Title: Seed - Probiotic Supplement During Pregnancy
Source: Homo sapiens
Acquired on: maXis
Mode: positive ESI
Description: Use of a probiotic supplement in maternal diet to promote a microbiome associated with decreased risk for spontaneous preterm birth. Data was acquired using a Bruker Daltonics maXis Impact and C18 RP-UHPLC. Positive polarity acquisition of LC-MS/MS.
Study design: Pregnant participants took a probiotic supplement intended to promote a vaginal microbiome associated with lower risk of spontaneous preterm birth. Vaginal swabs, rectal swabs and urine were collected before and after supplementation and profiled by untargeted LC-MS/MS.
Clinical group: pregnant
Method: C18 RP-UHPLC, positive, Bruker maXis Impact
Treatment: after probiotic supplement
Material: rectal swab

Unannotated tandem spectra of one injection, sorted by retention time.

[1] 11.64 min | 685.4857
strong (>30%): 158.9624 186.1220 216.9197 313.1944 380.2472 409.2628 438.2889 447.2931 467.3156 525.3481 621.4210 622.4332 679.4652 682.2421 683.4161

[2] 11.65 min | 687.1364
strong (>30%): 687.1368
weak (<5%): 685.4348

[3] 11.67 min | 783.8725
strong (>30%): 783.8740
weak (<5%): 90.9748 216.9199 686.7979 687.1345 687.4739 687.8062 764.1941 764.5242 782.1953

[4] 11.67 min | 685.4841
strong (>30%): 186.1223 216.9190 226.9511 380.2427 380.7521 389.2431 409.2671 438.2896 447.2943 467.3102 505.3380 563.3785 621.4247 679.4639 682.1307 682.2314

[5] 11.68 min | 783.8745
strong (>30%): 783.8740
weak (<5%): 686.8008 687.1326 687.4754 687.8054 764.1942 764.5295 782.1897

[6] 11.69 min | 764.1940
strong (>30%): 764.1912
medium (5-30%): 216.9199 226.9496 686.8043 687.1389 687.4764 687.8062
weak (<5%): 90.9761 705.4702 705.8029

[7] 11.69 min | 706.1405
strong (>30%): 686.8014 687.1372 687.4709 706.1462
medium (5-30%): 365.1336 687.8033 688.1439
weak (<5%): 158.9624 200.9524 218.9180 226.9509 265.9633 366.1344

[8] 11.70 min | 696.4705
strong (>30%): 696.4675
medium (5-30%): 158.9639 183.0136 226.9490 337.1038 681.1318 693.1271

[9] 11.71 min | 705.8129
strong (>30%): 686.8016 687.1365 687.4723 705.8109
medium (5-30%): 226.9507 365.1367 687.8030 688.1519
weak (<5%): 129.9864 158.9609 265.9564 688.4695

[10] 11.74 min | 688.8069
strong (>30%): 686.8017 687.1362

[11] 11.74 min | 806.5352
strong (>30%): 783.5408 783.8682 784.2073 784.5408
medium (5-30%): 158.9623 226.9511 265.9630 686.8046 687.1381 687.4717 687.8069 784.8778 785.2045 785.5374 802.8798 803.2206
weak (<5%): 216.9244 784.4619 803.5527 804.5857

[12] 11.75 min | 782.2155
strong (>30%): 129.9878 158.9645 216.9218 337.1029 496.3280 686.8032 687.1384 687.4690 779.4991
medium (5-30%): 380.2355 409.2582 467.3064 467.8102 468.3090 496.8279 688.4888 778.4841 778.8207 779.5861

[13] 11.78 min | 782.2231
strong (>30%): 129.9825 409.2639 496.3285 686.8018 687.1265 687.4770 687.8038 696.1473 764.8572
medium (5-30%): 158.9635 380.7496 467.3141 706.1568 749.7244 764.1910 765.1994 778.5539 778.9205

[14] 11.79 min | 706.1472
strong (>30%): 686.8031 687.1377 706.1493
medium (5-30%): 365.1344 687.4722 687.8066
weak (<5%): 90.9724 129.9881 158.9632 208.8970 216.9218 226.9488 265.9561 337.1080 525.3452 681.5389 687.0399 688.1395 688.4755

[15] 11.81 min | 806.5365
strong (>30%): 783.5419 783.8729 784.2087 784.5416
medium (5-30%): 686.7974 687.1417 784.8747 802.8817 803.2178
weak (<5%): 158.9646 216.9197 226.9549 265.9641 687.4692 706.1553 706.8105 783.8049 785.2151 803.5546 803.8730

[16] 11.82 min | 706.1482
strong (>30%): 706.1479
medium (5-30%): 686.8043 687.1349 687.4669
weak (<5%): 80.9459 90.9739 129.9875 158.9622 216.9237 226.9497 365.1357 366.1413 447.2810 496.3353 687.8052 688.1478 688.4725

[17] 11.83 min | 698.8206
strong (>30%): 696.1326 696.4677 696.8018 697.1356
medium (5-30%): 129.9876 158.9624 186.1210 226.9516 438.2907 695.4751 695.7263
weak (<5%): 175.1327 370.2315 387.2286 389.2464 409.2635 429.2911 467.3053 681.1249 681.4645 681.8025 696.2109

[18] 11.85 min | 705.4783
strong (>30%): 705.4784
medium (5-30%): 158.9643 226.9504 365.1322 686.8041 687.1354 687.4645 687.8018
weak (<5%): 129.9871 132.9859 216.9197 218.9239 265.9630 338.1006 362.9273 380.2428 437.2740 467.3023 583.3903 688.1440 702.5020

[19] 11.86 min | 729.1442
strong (>30%): 706.1484 706.4833 706.8165 707.1495
medium (5-30%): 129.9853 158.9610 197.9737 216.9222 226.9481 265.9649 685.4355 686.7940 687.1387 687.4648 705.4833 705.8135 707.4816 707.8302
weak (<5%): 90.9742 686.4426 725.4898 725.8148

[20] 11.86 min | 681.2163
strong (>30%): 337.1031 365.1349 366.1398 409.2635 438.2883 467.3047 681.2191
medium (5-30%): 157.1003 158.9638 216.9213 226.9535 338.1123 371.2402 380.2483 389.2511 438.7879 447.2888 496.3257 496.8371 524.3440 525.3441 661.4468

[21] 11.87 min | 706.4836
strong (>30%): 706.4824
weak (<5%): 129.9864 158.9616 216.9185 226.9514 365.1347 366.1357 686.8016 687.1335 687.4703 687.8017

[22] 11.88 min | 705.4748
strong (>30%): 705.4770
medium (5-30%): 226.9509 365.1378 686.8021 687.1337 687.4704
weak (<5%): 158.9653 216.9205 218.9207 331.2096 380.2426 409.2617 496.3278 621.4186 662.9729 679.4542 687.8073 701.1479 701.2384

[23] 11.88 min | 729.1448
strong (>30%): 706.1509 706.4850 706.8187 707.1526
medium (5-30%): 158.9611 216.9198 226.9505 685.4338 686.8071 687.1401 687.8054 705.4764 705.8051 707.4868 727.4849
weak (<5%): 90.9738 265.9639 337.1020 686.4426 687.4518 706.0729 708.1490

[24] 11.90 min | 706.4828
strong (>30%): 706.4828
weak (<5%): 226.9506 365.1353 686.8027 687.1372 687.4679 687.8058

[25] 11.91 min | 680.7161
strong (>30%): 365.1337 680.7122
medium (5-30%): 90.9763 129.9869 148.9377 157.1001 216.9187 226.9518 337.1057 338.1068 366.1395 367.1414 389.2515 409.2625 409.7710 438.2878 467.3048 496.3282 505.3488 525.3519 525.8476 554.8852

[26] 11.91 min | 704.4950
strong (>30%): 129.9868 226.9489 265.9628 365.1326 380.2469 447.2932 467.3059 686.8094 687.1351 687.4777
medium (5-30%): 158.9616 216.9201 409.2616 438.2943 642.9639 679.4714 702.9670

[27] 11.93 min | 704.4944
strong (>30%): 90.9736 186.1213 216.9197 226.9509 365.1350 389.2428 496.3275 496.8430 525.8546 621.4182 686.8066 687.1303 687.4753 689.6636 701.4382 702.6054
medium (5-30%): 409.2557

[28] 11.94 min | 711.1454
strong (>30%): 707.4861 707.8181 711.1451
medium (5-30%): 226.9508 243.9401 365.1338 686.8030 687.1393 687.4711 687.8109 706.4869 706.8220 707.1526 708.1550 708.4883 709.1728 709.4866
weak (<5%): 90.9743 216.9235

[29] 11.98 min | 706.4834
strong (>30%): 706.4835
weak (<5%): 686.7975

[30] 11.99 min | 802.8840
strong (>30%): 783.5371 783.8720 784.2054 802.8849
medium (5-30%): 216.9239 226.9507 706.1525 706.4844 706.8216 707.1570 784.5392 784.8770
weak (<5%): 784.1368 784.6230

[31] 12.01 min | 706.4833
strong (>30%): 706.1485 706.4830 706.8181
weak (<5%): 705.4813 705.8101 706.3218

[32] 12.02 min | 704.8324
strong (>30%): 218.9144 331.2075 365.1371 380.2458 389.2558 409.2640 438.2905 448.2997 467.3102 467.8057 496.3275 496.8385 679.4585 687.1328 701.1569

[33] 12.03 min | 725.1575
strong (>30%): 706.1479 706.4834 706.8158 707.1514 725.1579
medium (5-30%): 226.9523 707.4858
weak (<5%): 90.9762 158.9636 216.9214 218.9187 330.8412 365.1331 685.4285 705.4188 706.3758

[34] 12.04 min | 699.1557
strong (>30%): 380.2429 389.2500 409.2681 438.2861 438.7863 447.2903 467.3088 467.8087 496.3285 496.8315 505.3331 525.3496 525.8541
medium (5-30%): 117.0894 157.0998 186.1219 371.2429 409.7685 554.3691 554.8725 583.3985 612.4155

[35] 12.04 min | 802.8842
strong (>30%): 783.5389 783.8735 784.2043 802.8824
medium (5-30%): 216.9200 218.9190 226.9513 337.0992 706.1487 706.4860 707.1442 784.5367
weak (<5%): 706.8168
